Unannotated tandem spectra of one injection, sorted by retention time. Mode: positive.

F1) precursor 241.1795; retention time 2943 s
strong (>30%): 54.9451 56.9580 69.0070 71.0230 83.0670 85.0930 95.0120 101.9830 105.0230 109.1030 110.9611 114.1001 121.0790 223.1790
medium (5-30%): 81.0400 87.0250 90.9970 93.0361 97.0380 107.0870 123.0671 125.1301 131.0630 147.0580 153.1260 153.9930 157.0290 158.9930 164.9301 169.0171 181.1011 185.1390 187.0391 195.0181 199.0750 213.0000

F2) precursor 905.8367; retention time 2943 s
strong (>30%): 102.1250 184.0550 604.4771 605.3651 605.6950 607.6450
medium (5-30%): 81.0060 83.0730 135.1790 199.1890 205.1650 255.9070 265.2620 399.3170 486.2120 521.3970 540.1230 551.6981 565.2640 600.5110 606.3201 606.6400 628.5440 629.6230 632.7701 634.8901 647.6080 660.3870 670.4160 692.3980 708.3900 711.6100 723.6000 726.6060 770.6800 859.8670

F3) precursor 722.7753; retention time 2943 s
strong (>30%): 74.0170 88.0620 256.9650
medium (5-30%): 71.0851 81.1090 85.0770 89.1150 97.1130 102.0230 106.0800 147.0241 285.0431 369.3310 397.7240 402.0321 419.7840 435.6790 453.1451 489.2290 491.3500 519.1160 539.8340 562.1140 581.4341 598.4620 614.4470 704.5070
weak (<5%): 134.9691 148.0961 255.2100 388.8810 466.3820 466.7020 514.9180 576.4000 664.8000

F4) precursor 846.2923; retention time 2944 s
strong (>30%): 221.1060 225.1510 239.0820 294.9081 299.1220
medium (5-30%): 73.9460 90.9660 108.0750 149.1020 167.0990 168.8970 184.0050 202.0201 224.1940 228.9691 319.1840 346.1561 368.9980 376.1800 386.7620 444.8971 513.8251 526.1440 547.4180 549.3491 575.2960 575.7671 588.5810 606.0270 660.3120 705.0060 717.1650 721.3330 768.1290 802.4700 827.9870

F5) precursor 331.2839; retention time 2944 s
strong (>30%): 56.9550 98.9740
medium (5-30%): 54.9221 67.0840 69.0260 71.0470 81.0640 83.0781 91.0090 94.9810 111.1411 117.1430 120.9800 135.1441 149.0721 163.1680 174.9760 177.1890 228.8371 231.0411 271.1430 313.2680
weak (<5%): 72.9950 88.1130 100.9691 107.0190 137.0560 165.1181 183.8221 210.9770 221.7680 223.0140 228.0191 249.2791 288.8670 289.1820

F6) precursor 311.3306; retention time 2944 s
strong (>30%): 221.0730 224.9561 239.0681
medium (5-30%): 56.9990 72.9041 90.9680 226.9420
weak (<5%): 54.9051 70.9550 80.9771 85.0121 95.0740 97.1230 98.0771 101.0440 102.0880 109.0941 111.1021 113.0500 123.0221 134.9841 143.0960 149.0470 162.9750 169.0110 193.2491 201.1890 206.9660 208.9640 213.2301 222.9481 237.8820 238.2780 241.1901 265.2260 293.0601

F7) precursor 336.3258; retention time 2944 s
strong (>30%): 102.0240 108.9950 319.2891 336.3260
medium (5-30%): 57.0380 60.0580 67.0920 69.0010 81.0781 81.9761 85.0560 86.0750 88.0430 88.9930 92.9240 110.9950 120.9571 123.1361 128.0400 133.1721 135.1220 149.0310 150.0190 158.1740 180.1120 212.0971 216.9650 229.8580 242.2181 246.9470 263.3160 276.2581 277.0941 294.3200 301.2321 318.0880

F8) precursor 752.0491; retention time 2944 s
strong (>30%): 89.0800 102.1420
medium (5-30%): 111.0020 184.0880 191.0590 341.3790 347.8000 367.9850 386.3900 397.8250 398.8200 425.4111 428.5110 436.7130 453.8840 479.9790 486.8951 494.0680 509.9350 511.9190 513.9100 527.5240 553.9620 554.6310 555.4800 569.5010 571.6810 590.8150 602.4470 608.1960 621.8740 673.9100 693.2830 706.9240 710.8300 711.1920

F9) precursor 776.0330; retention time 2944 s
strong (>30%): 102.1080 358.7191 386.8180 428.7680 443.8141 470.8771 485.9110 513.0060 516.9520 544.9080 580.9451 607.9661 718.0820
medium (5-30%): 385.7800 401.8260 402.1610 402.7941 426.6910 469.8470 483.8241 486.9101 495.8560 510.8831 511.9690 515.8140 518.1871 528.0720 528.8890 544.0140 555.0560 565.9420 566.3540 566.7680 586.8850 593.7740 612.9260

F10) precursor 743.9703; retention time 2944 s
strong (>30%): 428.7401 497.8550 511.8080 512.6750 513.0930 539.8580 621.7290
medium (5-30%): 183.9440 385.9350 400.4931 412.9280 427.7480 429.4740 454.7071 455.8020 456.2340 469.7680 470.1670 470.7891 484.7391 485.5600 496.9100 510.7531 515.8851 525.9080 526.8701 538.7941 539.3040 540.5490 562.8170 579.4971 580.0140 620.9790 622.2200 668.3660 702.9970

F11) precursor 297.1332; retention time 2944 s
strong (>30%): 55.0151 224.9990 227.0070
medium (5-30%): 56.9590 68.9070 70.9810 72.9990 75.0520 81.0350 83.0700 85.1040 91.0250 93.0860 95.0500 97.1211 120.9880 225.7690 226.1780 228.9960 279.1790 281.0640 283.0570
weak (<5%): 87.0050 87.9760 98.9091 131.0041 133.0131 137.0010 152.9871 156.0130 177.0110 181.1001 195.0640 228.0360 237.1710 241.1480

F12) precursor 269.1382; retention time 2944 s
strong (>30%): 99.0770 100.0620
medium (5-30%): 55.9391 56.9501 68.9410 71.0910 88.1061 97.0580 153.1890 158.0541 168.9720 200.0760 214.1700 228.1190
weak (<5%): 60.9210 81.1091 95.1210 95.9621 102.0571 106.0070 107.0710 109.1420 112.0220 123.0720 124.0450 133.0570 143.1800 154.0030 155.1840 193.0710 195.9490 207.1761 210.0980 224.1281 233.9110 252.2370

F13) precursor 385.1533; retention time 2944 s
strong (>30%): 224.9580 227.0511 239.0690 241.0280 358.7130
medium (5-30%): 73.0171 91.0571 99.0451 108.9621 149.0661 151.0470 166.9721 168.8881 174.9320 221.0551 222.9690 223.2760 225.9701 240.0240 280.9930 296.9750 298.0710 299.0370 300.0230 301.0701 328.0190 342.8401 358.2491 369.3840
weak (<5%): 74.0361 74.9321 161.9540 169.8551 221.9690 257.3221 284.7080

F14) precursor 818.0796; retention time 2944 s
strong (>30%): 184.0401 426.8130 468.8700 526.8680 553.0750
medium (5-30%): 196.9400 353.9330 356.9280 360.8640 385.0000 398.1640 400.2500 424.6871 427.1890 429.4970 442.7581 454.3770 468.2180 481.9000 497.1120 498.7251 507.8130 510.8871 511.4590 515.8030 525.6350 525.9440 538.1691 565.7460 577.8401 591.6270 604.2590 620.5310 729.1600 735.6950 737.1660

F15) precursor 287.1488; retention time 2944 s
strong (>30%): 68.9190 81.0970 98.9900
medium (5-30%): 54.9631 56.9620 62.9101 72.9020 83.1111 93.0420 95.0140 97.0751 105.0680 107.0981 108.9631 116.9670 118.9611 124.9070 135.1340 143.0950 147.1540 149.1050 155.0201 161.0310 162.9190 175.2030 176.9180 182.2190 182.9881 185.0200 187.1381 203.1531 223.0431 259.0460 268.9350 269.3161 270.9310

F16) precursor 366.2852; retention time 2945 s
strong (>30%): 56.9460 59.0430 88.0810 101.0181
medium (5-30%): 55.0440 69.0550 71.0190 81.0130 83.0070 84.9350 96.9640 100.0330 102.0300 109.0531 113.9840 115.0600 123.1650 134.9890 137.0810 139.0830 142.1110 143.0450 150.9491 156.9010 162.0450 168.0781 192.0171 246.2940 257.0060 261.1400 275.1541 323.7460 324.1200 331.2340 338.3021 348.2371

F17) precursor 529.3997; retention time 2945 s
strong (>30%): 102.1090 103.0410 104.1340 184.0760
medium (5-30%): 511.4720
weak (<5%): 60.0351 81.1030 88.1130 89.0240 185.9350 242.9930 300.8000 331.0590 341.3340 346.3251 411.1041 416.9080 486.0240 487.7641 494.2770 512.0081 514.2220

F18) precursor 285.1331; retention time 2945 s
strong (>30%): 54.9641 56.9691 62.9870 88.0780 89.0290 99.0270 109.1310 142.0990 143.1880 144.1560 268.9680
medium (5-30%): 66.9891 68.9310 81.0430 83.1031 84.0470 85.0601 97.0261 102.0381 122.9650 124.9380 137.0661 140.9810 145.0190 161.0510 163.0680 169.1960 187.0060 201.0340 213.0781 225.1801 228.9620 241.1590 257.1901 266.9991 270.9001

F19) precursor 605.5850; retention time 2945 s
strong (>30%): 69.0550 81.0600 95.1100 97.1191 346.3930 570.5770
medium (5-30%): 66.9760 71.0580 83.0270 85.0440 93.0731 109.1140 111.0560 122.9910 135.1030 137.1491 149.1461 151.0900 179.1430 246.2080 263.0831 264.2030 265.1771 267.3040 299.1170 411.3100 414.7170 430.1600 430.6991 431.4710 479.6920 500.2220 515.0970 541.5820 571.1340 572.3120

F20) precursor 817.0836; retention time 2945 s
strong (>30%): 184.0300
medium (5-30%): 504.5470 524.6310 524.9440 525.4090 551.8990 552.4371 556.8370 564.9960 567.7650 625.3880
weak (<5%): 125.0311 185.0260 240.9430 276.3020 284.0851 312.3000 316.0941 354.6700 383.9660 398.3990 413.1720 425.9351 439.8960 440.8450 455.7160 496.5500 509.6601 509.9920 515.0330 557.5400 583.0281 625.7560 703.4261 759.2231 780.7340

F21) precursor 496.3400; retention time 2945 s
strong (>30%): 104.1201 184.0860 496.3350
medium (5-30%): 440.2040 478.3060
weak (<5%): 59.0051 83.0400 88.0610 89.0580 96.9520 102.0651 109.0450 125.0321 133.0680 152.8860 166.0490 176.8821 202.9960 237.1790 239.1261 254.2600 258.1461 301.2720 313.2350 335.0470 346.0660 382.9660 383.4351 384.0350 389.8040 403.2471 417.1390 425.4221 430.2770 438.2270 439.3650

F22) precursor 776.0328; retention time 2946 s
strong (>30%): 102.0720 403.6580 428.7000 429.8620 470.8590 486.5610 513.1050 513.8830 516.8311 517.8080 518.7520 549.5790 581.9330 594.9410 608.9060 718.9800
medium (5-30%): 295.9750 387.8890 400.6560 429.5210 442.8150 462.6560 471.2720 471.7170 485.8130 522.8840 530.0410 539.6871 545.8511 549.9000 555.7881 567.7100 580.2031 609.2720 632.6870 718.0620

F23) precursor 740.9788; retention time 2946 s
strong (>30%): 184.0561 185.9510 381.6660 409.7711 466.8360 493.9580 508.7560 535.9750 617.4800 618.1241
medium (5-30%): 185.0931 201.7671 224.9861 376.1900 382.0760 397.7760 415.1711 423.4700 448.7780 451.9630 467.8061 481.6850 495.5880 509.0991 522.5750 522.9830 525.1910 562.9520 565.7790 575.5260 575.9860 593.8030 609.2790 698.0910 706.0070 723.2211

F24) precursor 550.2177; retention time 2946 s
strong (>30%): 356.7440 384.7040 426.8351 468.9880
medium (5-30%): 221.1220 223.1370 239.1310 240.1230 241.0820 510.9010
weak (<5%): 149.0320 150.0760 166.9981 222.1821 224.1290 224.9510 226.1070 226.8520 227.1800 242.2001 295.9471 297.1460 298.0880 299.0970 301.1270 302.3060 356.0300 357.3290 370.1300 371.1390 372.1230 425.7750 426.3540 427.5200 440.8030 497.3930

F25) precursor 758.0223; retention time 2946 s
strong (>30%): 184.0750
medium (5-30%): 149.0500 221.1310 281.2400 298.9370 299.2620 355.0320 356.7260 359.0960 384.7360 415.1290 426.9090 429.1710 469.0181 484.8981 510.8750 525.9401 552.9561
weak (<5%): 72.9561 91.0980 166.9950 225.0511 239.0460 283.1500 344.7640 357.0790 358.6700 400.4050 400.7890 442.8370 484.3090 496.2220 503.1640 526.9180 546.8070 695.4891

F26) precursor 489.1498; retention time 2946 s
strong (>30%): 105.0770 411.0740 418.9280
medium (5-30%): 73.0770 74.1040 86.0731 92.9030 95.0800 102.0851 102.9280 122.9751 163.0950 167.0221 175.1260 215.8480 231.0931 241.1251 243.1760 245.2401 247.0171 250.0401 254.9240 285.3300 299.9450 319.3980 327.2910 337.7950 349.2990 375.9660 377.1421 392.8911 393.1950 401.1590 419.3040 447.8040 471.1291

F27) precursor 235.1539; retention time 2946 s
strong (>30%): 56.9561 179.0780 235.1510
weak (<5%): 44.9211 58.9691 80.9911 84.9530 93.1210 95.0491 97.0890 99.0691 101.1210 105.0490 107.0521 109.0691 110.9170 119.0780 121.1030 123.0640 133.1070 134.9421 136.9751 147.0240 155.9290 160.9210 163.0551 174.0320 175.0140 180.1680 189.1110 191.0560 192.9971 206.9371 217.0910 218.1141 219.1330

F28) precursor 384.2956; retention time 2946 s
strong (>30%): 58.9790 356.8990 384.2961
medium (5-30%): 56.9420 68.8840 71.0360 74.0931 85.0620 88.0530 95.0920 97.0611 102.0731 114.1301 117.1481 121.0511 123.0660 135.0751 143.1090 161.0891 175.1050 197.1980 213.1331 214.1270 237.0020 241.1240 243.2221 270.3281 295.1400 303.0800 321.1370 328.1730 338.3010 338.6761 349.2401 356.3410 367.2451

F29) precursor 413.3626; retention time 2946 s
strong (>30%): 102.0670 357.7231 413.3670
medium (5-30%): 56.9940 58.9960 59.9580 70.9830 83.0500 85.0760 88.1140 97.1111 101.0850 108.9351 111.0850 115.0690 123.0780 125.1080 128.9720 147.0891 197.0500 249.2180 356.9590 359.6630 371.1651
weak (<5%): 74.0091 95.0810 177.0100 188.9830 198.9960 204.8320 257.1071 267.2050 276.9860 311.6951 354.9390 395.6620

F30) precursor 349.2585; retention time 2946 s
strong (>30%): 56.9690 147.0450 149.0720 229.0320
medium (5-30%): 70.9980 78.9521 81.0711 81.8900 89.0131 109.0431 109.9800 114.0231 115.1390 118.8911 121.0050 123.1510 154.9600 162.9930 175.0801 177.1450 185.9821 193.2470 197.0950 212.9270 215.0491 217.1091 230.9390 237.0951 239.0880 270.8840 271.1950 289.0980 305.1040 307.0990 314.2570
weak (<5%): 73.8830

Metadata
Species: Homo sapiens
Instrument: Orbitrap Eclipse
Material: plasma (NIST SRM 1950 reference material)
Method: MS/MS in quadrupole linear ion trap
Project: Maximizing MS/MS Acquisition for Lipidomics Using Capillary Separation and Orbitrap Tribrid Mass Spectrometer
